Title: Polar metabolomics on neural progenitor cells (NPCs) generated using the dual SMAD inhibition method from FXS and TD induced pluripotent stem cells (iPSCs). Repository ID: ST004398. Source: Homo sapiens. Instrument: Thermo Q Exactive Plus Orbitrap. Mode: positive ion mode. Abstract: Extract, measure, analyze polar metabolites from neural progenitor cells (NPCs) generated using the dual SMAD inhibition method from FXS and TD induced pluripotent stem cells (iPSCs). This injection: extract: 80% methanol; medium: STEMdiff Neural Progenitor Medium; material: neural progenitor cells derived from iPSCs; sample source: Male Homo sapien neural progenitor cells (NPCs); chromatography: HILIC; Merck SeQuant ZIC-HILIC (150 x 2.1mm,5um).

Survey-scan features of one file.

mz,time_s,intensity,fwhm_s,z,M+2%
784.585,118,5.4e6,17,1,-
730.538,118,2.7e6,14,1,-
704.523,118,1.7e6,16,1,-
84.285,118,9.0e5,16,-,-
732.554,120,2.1e7,18,1,27
393.286,120,6.6e6,11,1,3
706.538,120,5.5e6,18,1,10
376.259,120,2.9e6,11,1,-
328.212,120,2.6e6,9,1,-
295.190,120,2.3e6,10,1,-
312.217,120,1.4e6,9,-,-
81.394,120,1.0e6,17,-,-
356.243,120,7.6e5,10,1,-
678.507,120,6.9e5,16,1,-
293.175,120,6.0e5,10,-,-
786.600,121,2.8e7,23,1,-
415.211,121,1.0e7,11,1,4
432.238,121,4.6e6,11,1,5
413.253,121,3.5e6,10,1,-
311.185,121,3.0e6,9,1,-
460.269,121,1.5e6,10,1,-
87.400,121,1.4e6,21,-,-
119.086,121,1.2e6,13,-,-
84.508,121,8.3e5,21,-,-
246.152,121,6.5e5,9,-,-
87.511,121,6.3e5,21,-,-
760.585,123,5.3e7,26,1,12
84.509,123,2.7e6,23,-,-
387.180,123,2.6e6,9,1,-
404.207,123,1.4e6,10,1,-
429.248,123,1.4e6,10,1,-
84.620,123,1.2e6,26,-,-
744.589,123,9.4e5,20,1,-
772.620,124,8.0e5,28,1,-
788.613,126,6.9e6,35,-,-
747.608,126,1.5e6,31,1,-
718.574,126,1.0e6,26,-,-
184.073,126,8.0e5,27,-,-
284.207,127,1.5e7,10,1,1
267.180,127,1.5e6,10,-,-
331.205,127,9.5e5,8,-,-
255.159,127,6.7e5,9,-,-
240.180,128,4.1e7,8,1,1
223.154,128,9.3e6,8,1,-
703.574,128,7.4e6,20,1,29
103.076,128,2.8e6,8,-,-
509.312,128,2.2e6,11,2,-
147.102,128,1.3e6,8,-,-
467.301,128,9.1e5,11,2,-
553.338,128,7.9e5,13,2,-
702.543,128,7.3e5,40,1,-
675.543,128,6.8e5,13,1,-
720.589,128,5.9e5,31,1,-
487.299,130,3.2e6,11,2,-
746.605,130,3.0e6,33,-,-
789.618,130,3.0e6,35,1,-
814.631,130,1.6e6,34,1,21
531.325,130,1.4e6,13,2,-
731.606,130,1.3e6,26,1,-
289.162,130,8.8e5,10,-,-
72.266,130,6.0e5,6,-,-
82.049,130,5.9e5,8,-,-
79.603,130,5.8e5,7,-,-
443.272,131,4.3e6,11,2,-
465.286,131,4.2e6,13,2,-
421.259,131,3.8e6,11,2,-
483.635,131,3.4e6,14,3,-
615.713,131,2.2e6,14,3,-
144.982,131,2.1e6,7,-,-
780.458,131,2.1e6,11,1,-
824.484,131,1.7e6,13,1,-
630.723,131,1.5e6,11,-,-
423.275,131,1.4e6,10,2,-
401.262,131,1.3e6,10,2,-
868.511,131,1.3e6,11,1,-
870.525,131,1.2e6,13,2,-
445.288,131,1.1e6,10,2,-
377.233,131,1.0e6,13,2,-
645.064,131,1.0e6,14,3,-
161.096,131,9.2e5,8,-,-
522.355,131,9.0e5,11,1,-
912.537,131,9.0e5,11,1,-
489.315,131,7.7e5,8,2,-
521.985,131,7.1e5,16,3,-
477.959,131,6.6e5,13,3,-
72.321,131,6.6e5,6,-,-
914.551,131,6.1e5,13,1,-
536.661,131,6.0e5,14,3,-
736.576,131,6.0e5,26,-,-
74.767,131,5.9e5,8,-,-
79.659,131,5.9e5,8,-,-
782.474,133,8.9e6,13,2,-
527.661,133,8.2e6,13,3,-
512.985,133,8.0e6,14,3,-
542.336,133,8.0e6,14,3,-
557.012,133,6.8e6,13,3,-
804.487,133,5.9e6,13,2,-
571.687,133,5.8e6,13,3,-
498.310,133,5.6e6,14,3,-
586.362,133,4.6e6,14,3,-
826.500,133,3.5e6,13,2,-
601.038,133,3.0e6,16,3,-
848.513,133,2.5e6,13,2,-
399.246,133,2.4e6,11,2,-
736.432,133,2.2e6,13,1,-
468.959,133,1.6e6,14,3,-
496.340,133,1.4e6,11,1,-
379.249,133,8.9e5,10,2,-
663.896,133,8.1e5,7,2,-
631.057,133,6.4e5,14,3,-
672.408,134,2.4e7,13,2,-
650.395,134,2.2e7,13,2,-
694.422,134,2.2e7,13,2,-
628.382,134,2.1e7,11,2,-
716.435,134,1.8e7,13,2,-
738.448,134,1.5e7,11,2,-
760.461,134,1.1e7,13,2,-
692.406,134,1.7e6,10,1,-
74.712,134,1.2e6,11,-,-
648.380,134,1.1e6,10,1,-
77.158,134,1.1e6,11,-,-
507.310,134,9.4e5,13,3,-
79.603,134,9.2e5,8,-,-
892.539,134,8.4e5,14,2,-
492.635,134,8.1e5,11,3,-
77.213,134,7.2e5,13,-,-
82.105,134,6.1e5,11,-,-
606.369,135,1.8e7,11,2,-
584.356,135,1.4e7,13,2,-
72.266,135,1.2e6,10,-,-
587.365,135,9.5e5,13,-,-
641.882,135,8.5e5,10,2,-
553.829,135,6.8e5,7,2,-
597.856,135,6.7e5,13,-,-
604.354,135,6.6e5,8,-,-
562.343,137,1.1e7,13,2,-
540.330,137,7.6e6,11,2,-
518.317,137,4.5e6,13,2,-
496.304,137,2.7e6,11,2,-
197.117,137,1.4e6,8,-,-
209.138,138,4.3e6,7,1,-
226.180,138,2.8e6,8,1,-
244.191,138,2.0e6,8,-,-
474.291,138,1.5e6,10,2,-
226.165,138,1.0e6,7,-,-
619.868,138,8.8e5,11,2,-
768.470,138,6.7e5,6,-,-
454.283,138,5.8e5,14,-,-
813.684,140,2.0e6,38,1,-
452.278,140,5.8e5,10,2,-
86.097,143,1.0e7,7,1,-
165.112,143,3.8e6,7,-,-
144.982,143,9.9e5,6,-,-
182.139,143,8.9e5,7,-,-
146.980,143,5.8e5,6,-,-
299.149,147,2.2e7,6,1,2
135.080,147,1.3e7,6,1,-
165.076,147,9.4e6,6,1,-
344.206,147,6.5e6,7,1,-
321.131,147,5.8e6,7,1,-
107.086,147,3.2e6,6,-,-
129.055,147,2.1e6,6,-,-
316.175,147,2.1e6,6,1,-
119.086,147,1.8e6,6,-,-
147.065,147,1.5e6,6,-,-
337.104,147,1.4e6,7,1,-
91.055,147,1.2e6,7,-,-
239.149,147,9.9e5,7,-,-
111.044,147,8.0e5,7,-,-
325.145,147,7.3e5,6,-,-
83.050,147,6.1e5,6,-,-
420.149,147,6.1e5,6,-,-
302.196,147,5.7e5,6,-,-
418.389,148,6.0e5,9,1,-
195.123,150,7.3e5,17,-,-
114.092,154,1.9e6,14,1,-
181.026,158,3.8e6,10,1,-
245.136,158,1.8e6,9,-,-
198.053,158,1.2e6,10,1,-
222.052,158,6.8e5,13,-,-
360.362,167,6.9e6,33,1,-
332.331,168,3.9e7,26,1,-
86.097,168,8.8e6,4,-,-
73.077,168,2.0e6,10,-,-
215.154,168,6.1e5,7,-,-
362.326,175,3.5e6,27,1,3
298.097,175,9.0e5,21,1,-
334.338,177,1.1e6,26,-,-
192.069,178,1.1e6,30,1,5
144.982,182,1.2e6,4,-,-
304.300,184,2.3e7,27,1,2
123.055,191,7.4e6,26,1,-
144.066,195,9.3e5,39,-,-
86.097,197,6.9e6,11,-,-
97.076,197,2.3e6,64,-,-
362.290,197,6.3e5,24,1,-
148.043,198,6.4e5,17,-,-
144.982,201,2.8e6,6,-,-
146.980,201,1.3e6,6,-,-
178.123,202,1.9e6,54,1,-
